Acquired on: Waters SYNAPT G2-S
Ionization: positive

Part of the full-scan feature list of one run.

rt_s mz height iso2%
15 154.0297 3.7e3 -
18 228.1202 4.3e3 -
42 194.1175 2.4e4 -
42 156.0769 4.1e3 -
42 110.0714 3.9e3 -
42 428.0336 2.7e3 -
46 146.0635 1.5e4 -
46 121.0399 6.6e3 -
46 249.0720 2.9e3 -
46 210.1122 2.4e3 -
46 208.1331 2.4e3 -
54 401.2364 5.6e4 -
54 159.0587 3.3e4 -
54 357.1690 3.1e4 -
54 150.1125 1.6e4 -
54 157.0428 1.1e4 -
54 239.0910 8.0e3 -
54 145.0076 8.0e3 -
54 210.9910 6.5e3 -
54 397.1609 6.4e3 -
54 153.0035 5.8e3 -
54 133.0861 5.4e3 -
54 413.1348 4.7e3 -
54 339.1576 4.6e3 -
54 375.1793 4.2e3 -
54 178.9504 3.0e3 -
54 177.1115 2.9e3 -
54 144.0235 2.9e3 -
54 237.0753 2.9e3 -
54 178.1224 2.6e3 -
54 179.9900 2.5e3 -
54 212.0738 2.4e3 -
54 167.0190 2.4e3 -
54 102.9974 2.3e3 -
59 371.2265 2.6e4 -
59 309.0403 1.5e4 -
59 154.9830 1.4e4 -
59 257.0655 1.2e4 -
59 203.0847 9.3e3 8
59 180.1050 8.5e3 -
59 127.0869 8.2e3 -
59 250.9876 6.9e3 -
59 173.0743 5.6e3 -
59 252.1047 5.4e3 -
59 202.2277 4.5e3 -
59 215.0186 4.5e3 -
59 275.0757 3.8e3 -
59 118.0320 3.8e3 -
59 119.0865 3.7e3 -
59 175.0535 3.4e3 -
59 136.9723 3.4e3 -
59 168.9983 3.3e3 -
59 274.0894 3.2e3 -
59 166.0350 3.1e3 -
59 217.1034 2.7e3 -
59 113.0710 2.7e3 -
59 193.0680 2.4e3 -
63 131.0638 7.9e4 5
63 432.2789 3.1e4 -
63 149.0742 2.5e4 6
63 297.0577 1.5e4 12
63 182.1904 1.4e4 -
63 114.0916 5.0e3 -
63 313.0317 3.4e3 -
63 226.1801 3.1e3 -
63 237.1065 2.6e3 -
63 137.0421 2.5e3 -
63 251.0709 2.5e3 -
66 215.1249 2.8e3 -
75 275.0483 4.4e3 -
91 202.1802 1.1e4 -
91 249.0718 2.6e3 -
94 214.9167 5.1e3 -
94 230.8900 5.1e3 -
94 113.9509 3.4e3 -
94 239.0876 2.3e3 -
94 163.9691 2.3e3 -
99 155.9744 1.3e4 -
99 202.2275 7.6e3 -
99 102.0132 7.4e3 -
99 113.9639 6.4e3 -
99 114.9479 5.0e3 -
99 220.9330 2.6e3 -
102 144.0238 5.2e3 15
102 102.9972 4.4e3 -
102 111.9844 3.6e3 -
107 145.0078 4.7e3 -
107 246.8620 2.9e3 -
107 206.9164 2.6e3 -
127 140.0685 3.3e3 -
138 132.0477 4.2e3 -
186 194.1175 2.8e3 -
341 179.0353 1.5e4 -
341 156.0424 3.7e3 -
353 181.0336 7.5e3 -
359 120.9824 4.0e3 -
548 311.0818 3.1e3 -
676 155.9745 4.4e3 -
680 217.1044 5.4e3 -
684 291.1408 8.5e3 -
688 485.3563 2.4e4 -
688 261.1303 9.2e3 -
688 239.1491 4.9e3 -
688 277.1038 4.1e3 -
692 313.1845 7.7e3 -
697 179.0352 2.3e4 45
700 133.0860 7.8e3 -
700 120.9822 6.7e3 -
700 177.1122 4.1e3 -
700 184.0457 3.7e3 -
700 122.9804 2.7e3 -
700 560.3250 2.5e3 -
704 445.2628 3.7e4 -
704 520.3304 2.8e4 -
704 511.2695 8.5e3 -
704 166.0350 6.7e3 -
704 384.7710 5.5e3 -
708 158.0966 6.3e4 -
708 594.3668 4.8e4 -
708 564.3566 3.8e4 -
708 476.3045 3.5e4 -
708 550.3409 2.8e4 -
708 459.2774 1.2e4 -
708 533.3140 1.1e4 -
708 599.3229 9.6e3 -
708 577.3407 8.2e3 -
708 571.2695 8.0e3 -
708 215.1257 8.0e3 -
708 432.2779 5.1e3 -
708 415.2527 3.7e3 -
708 616.2991 3.2e3 -
712 188.2121 4.0e3 -
712 526.3586 3.0e3 -
717 202.2278 2.1e4 -
717 181.1697 8.7e3 -
717 169.1333 7.1e3 -
717 157.1702 2.4e3 -
721 273.1666 1.8e4 -
721 194.1541 1.6e4 -
721 562.3399 5.2e3 -
721 289.1408 3.2e3 -
725 182.1904 2.5e6 -
725 100.1121 5.1e4 -
729 154.9827 8.8e4 -
729 257.0656 7.8e4 9
729 215.0188 3.7e4 -
729 226.1798 3.1e4 -
729 136.9721 3.1e4 -
729 297.0578 3.1e4 -
729 138.9878 2.4e4 -
729 168.9982 2.4e4 -
729 275.0759 1.1e4 -
729 480.2761 9.8e3 -
729 274.0920 9.6e3 -
729 155.9823 9.4e3 -
729 179.0190 5.5e3 -
729 169.9982 3.3e3 -
733 236.1671 9.6e3 -
738 208.1694 7.9e4 -
738 556.2211 4.0e3 -
738 848.2502 3.5e3 -
738 336.1276 2.9e3 -
738 340.2293 2.9e3 -
742 619.2488 7.8e3 -
742 171.1492 4.9e3 -
742 635.2222 4.8e3 -
742 441.1681 4.0e3 -
742 235.0460 3.6e3 -
742 415.1896 2.4e3 -
747 137.0420 3.3e4 -
747 274.2736 5.3e3 -
747 295.0782 3.8e3 -
747 457.1413 2.8e3 -
747 179.0886 2.6e3 -
747 341.2137 2.3e3 -
750 120.9813 2.9e3 -
755 415.2309 5.7e3 -
759 344.2607 3.7e3 -
759 228.2321 3.2e3 -
759 124.0871 2.9e3 -
759 313.1630 2.7e3 -
759 335.2186 2.3e3 -
763 454.3721 6.6e3 -
763 321.2394 3.5e3 -
763 292.2265 3.3e3 -
763 319.2239 3.2e3 -
763 385.2360 2.5e3 -
768 310.2007 6.6e4 -
768 198.0489 1.9e4 -
768 318.2782 7.3e3 -
768 343.2284 5.8e3 -
768 313.3212 3.3e3 -
768 371.2745 3.2e3 -
768 413.2711 3.0e3 -
768 415.3008 2.7e3 -
771 397.1612 5.8e4 12
771 413.1348 3.1e4 19
771 381.2501 2.6e4 -
771 279.0928 2.4e4 -
771 276.2318 1.7e4 -
